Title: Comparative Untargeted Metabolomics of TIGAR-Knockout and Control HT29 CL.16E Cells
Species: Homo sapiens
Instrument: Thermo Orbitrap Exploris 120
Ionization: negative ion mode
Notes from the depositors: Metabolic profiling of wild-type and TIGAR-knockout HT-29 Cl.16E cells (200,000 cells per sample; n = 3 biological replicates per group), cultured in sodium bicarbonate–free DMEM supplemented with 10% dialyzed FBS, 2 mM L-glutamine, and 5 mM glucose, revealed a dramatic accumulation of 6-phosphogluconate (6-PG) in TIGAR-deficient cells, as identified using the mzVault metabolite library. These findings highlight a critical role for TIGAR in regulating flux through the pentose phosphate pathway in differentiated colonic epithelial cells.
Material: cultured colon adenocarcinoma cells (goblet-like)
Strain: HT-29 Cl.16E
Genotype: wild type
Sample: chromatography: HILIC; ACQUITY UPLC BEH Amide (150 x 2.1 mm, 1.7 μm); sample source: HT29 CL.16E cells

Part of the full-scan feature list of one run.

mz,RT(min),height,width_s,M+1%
398.9551,5.83,7.0e5,3,-
101.0244,5.83,5.4e5,12,-
125.0245,5.83,4.8e5,3,-
519.0520,5.83,4.3e5,2,-
158.9254,5.83,3.9e6,10,-
290.9677,5.83,2.6e6,4,6
222.0620,5.83,8.4e5,2,-
221.0123,5.83,6.4e5,3,-
388.9441,5.83,5.7e5,4,-
172.9579,5.83,5.4e5,8,-
275.0174,5.83,4.8e5,4,-
334.8797,5.83,5.0e6,10,7
234.9137,5.83,3.4e6,15,-
314.8802,5.83,2.3e6,11,-
609.0816,5.83,2.2e6,11,26
296.8695,5.83,1.9e6,10,-
339.1993,5.83,9.7e5,10,23
394.8460,5.83,9.5e5,11,13
374.8463,5.83,9.2e5,10,-
299.0150,5.83,9.1e5,3,-
278.9814,5.83,8.7e5,3,-
595.0221,5.83,7.7e5,2,17
159.0299,5.83,5.0e5,3,-
237.9023,5.83,4.9e5,4,-
677.1128,5.83,4.3e5,3,38
577.0115,5.84,1.8e6,3,21
295.9133,5.84,1.2e6,3,-
177.0405,5.84,6.1e5,3,-
74.0247,5.84,8.0e5,32,-
225.0993,5.84,7.9e5,3,18
164.9550,5.85,2.5e6,5,-
166.9751,5.85,5.3e5,13,-
480.9720,5.85,6.5e5,3,-
500.9717,5.86,9.4e5,3,13
542.9281,5.86,6.4e5,3,-
579.0271,5.87,2.3e6,2,22
513.1225,5.87,7.8e5,3,24
415.1454,5.87,1.5e6,3,24
88.0404,5.87,1.4e6,6,-
485.9720,5.87,1.2e6,3,10
173.0091,5.87,1.0e6,1,-
95.9802,5.87,9.1e5,2,-
96.9601,5.87,4.1e6,1,-
306.9991,5.87,6.4e5,5,-
380.0148,5.87,5.6e5,2,-
102.0561,5.88,1.0e6,8,-
192.0231,5.89,2.8e6,3,-
154.9751,5.89,2.5e6,3,-
439.0855,5.89,8.1e5,5,15
643.1169,5.89,6.5e5,3,32
652.1714,5.89,6.0e5,2,25
194.9058,5.89,2.6e6,2,-
274.8723,5.89,1.4e6,10,-
312.9424,5.89,6.1e5,4,-
112.9611,5.90,1.7e6,1,-
441.0328,5.91,7.4e5,3,-
535.0844,5.91,1.2e6,4,40
112.0121,5.91,6.6e5,3,-
193.0240,5.91,6.4e5,6,-
272.8832,5.91,5.6e5,6,-
116.9285,5.91,5.5e5,6,-
195.9058,5.91,4.4e5,6,-
194.9059,5.92,2.7e6,4,-
87.0087,5.92,1.6e6,9,-
158.9253,5.92,8.6e5,1,-
112.9611,5.92,1.9e6,6,-
218.9465,5.92,1.8e6,3,-
173.0092,5.93,2.4e6,4,8
309.5066,5.93,9.3e5,3,24
308.9783,5.93,9.0e5,3,-
211.0014,5.93,8.8e5,3,-
840.0451,5.93,1.2e6,2,27
620.0202,5.93,1.0e6,2,17
173.0092,5.94,2.5e6,3,-
480.9818,5.94,1.8e6,3,11
129.0194,5.94,1.1e6,8,-
85.0295,5.94,8.7e5,10,-
349.0535,5.94,5.1e5,3,-
305.0450,5.95,3.5e6,72,-
334.1257,5.95,7.7e5,6,14
502.9513,5.95,5.6e5,3,28
164.9550,5.96,2.5e6,6,-
252.9243,5.96,8.2e5,14,-
128.0353,5.97,6.3e5,2,-
154.9474,5.97,1.3e6,9,-
172.9579,5.97,1.0e6,15,-
280.1039,5.97,4.6e5,6,-
95.9802,5.97,1.0e6,5,-
610.1129,5.97,4.5e5,4,-
306.0766,5.98,2.3e6,3,14
765.0412,5.98,1.2e6,3,58
296.0635,5.98,9.3e5,3,24
196.9943,5.98,7.9e5,6,-
361.9956,5.98,7.0e5,2,-
114.0561,5.98,6.4e5,41,-
254.0783,5.98,5.0e5,3,-
304.0610,5.98,4.2e6,4,-
709.1216,5.98,3.7e6,4,26
272.0889,5.98,3.3e6,3,11
174.9469,5.98,3.3e6,6,-
633.1267,5.98,3.0e6,4,25
333.0287,5.98,2.9e6,3,-
306.0667,5.98,2.8e6,3,26
334.0262,5.98,1.2e6,3,29
671.0562,5.98,1.1e6,3,-
649.1012,5.98,6.6e5,3,-
489.9934,5.98,5.4e5,3,-
333.5284,5.98,5.3e5,2,-
338.0487,5.99,1.9e6,3,-
95.9802,5.99,1.0e6,1,-
128.0353,5.99,9.2e5,2,-
731.1045,5.99,8.1e5,4,30
232.9247,5.99,5.6e5,4,-
183.9675,5.99,1.5e6,3,9
143.0462,5.99,4.5e5,3,-
194.9058,6.01,2.0e6,2,-
173.0092,6.01,1.5e6,3,-
196.8949,6.01,1.3e6,4,-
274.8723,6.01,5.1e5,2,18
312.8911,6.01,8.7e5,12,-
294.8806,6.01,6.7e5,3,-
402.0105,6.01,2.0e6,2,11
154.9751,6.01,1.8e6,2,-
112.9611,6.01,1.6e6,2,-
214.9419,6.01,7.7e5,14,-
236.9027,6.02,2.5e6,4,-
254.9133,6.02,2.1e6,4,-
314.8801,6.02,1.3e6,2,-
296.8695,6.02,9.0e5,4,-
232.9525,6.02,6.0e5,3,-
334.8798,6.02,4.8e5,2,-
374.8464,6.02,4.7e5,4,-
164.9550,6.03,2.4e6,5,-
569.5514,6.03,1.6e6,2,56
723.9115,6.03,1.1e6,3,-
95.9802,6.03,1.1e6,9,-
559.9072,6.03,5.0e5,4,-
198.0327,6.04,1.4e6,2,-
312.4638,6.04,1.3e6,3,23
558.9110,6.04,7.6e5,3,-
565.9543,6.04,5.9e5,3,-
570.9638,6.04,5.1e6,3,24
264.4740,6.04,3.0e6,4,-
410.9135,6.04,3.0e6,4,17
284.9782,6.04,2.6e6,4,20
576.9460,6.04,2.2e6,3,46
781.4558,6.04,1.4e6,2,52
573.9635,6.04,1.2e6,4,23
543.9341,6.04,7.4e5,3,-
792.4409,6.04,6.8e5,2,83
1034.9529,6.04,5.4e5,2,54
587.9790,6.04,4.5e5,4,28
545.9683,6.05,4.2e6,4,22
528.4584,6.05,3.6e6,3,26
562.9059,6.05,5.4e5,4,-
538.9489,6.05,5.3e5,2,50
278.9517,6.05,4.4e5,4,39
174.9469,6.05,1.7e6,2,-
549.9398,6.05,1.6e6,3,22
647.9167,6.05,6.3e5,3,-
466.0019,6.05,5.5e5,4,-
623.9457,6.05,4.7e5,3,32
412.9109,6.06,4.4e5,4,-
164.9549,6.06,2.7e6,2,-
530.9586,6.06,5.3e5,4,40
619.4907,6.07,5.5e5,2,43
809.0005,6.08,1.0e6,3,33
689.0545,6.08,4.2e6,3,18
122.9852,6.08,1.6e6,1,-
894.0897,6.09,2.3e6,2,31
112.0516,6.09,2.2e6,2,-
872.1205,6.09,1.5e6,2,26
98.9738,6.09,5.7e5,6,-
463.1015,6.10,2.4e6,4,9
591.1968,6.10,1.9e6,4,-
365.1243,6.10,1.7e6,4,10
644.1788,6.10,6.1e5,4,19
302.0831,6.10,6.0e5,5,-
225.0646,6.10,4.0e6,2,8
646.1678,6.10,3.0e6,4,18
731.2570,6.10,3.0e6,3,26
122.9853,6.10,2.5e6,2,-
112.9611,6.10,1.6e6,3,-
306.0517,6.10,1.5e6,3,10
174.9469,6.10,1.4e6,2,-
228.0643,6.10,1.3e6,5,9
829.2338,6.10,1.3e6,4,28
95.9618,6.10,1.2e6,4,-
133.0143,6.10,1.2e6,2,-
427.1249,6.10,1.1e6,3,12
278.0467,6.10,1.1e6,5,-
914.3229,6.10,8.0e5,3,34
123.9931,6.10,7.3e5,5,-
461.1125,6.10,6.3e5,4,-
152.0118,6.10,5.4e5,3,-
489.1172,6.10,5.3e5,4,18
445.0908,6.10,2.2e6,4,-
1012.2993,6.10,5.9e5,4,-
744.1449,6.10,4.9e5,5,-
774.2628,6.11,5.8e5,3,42
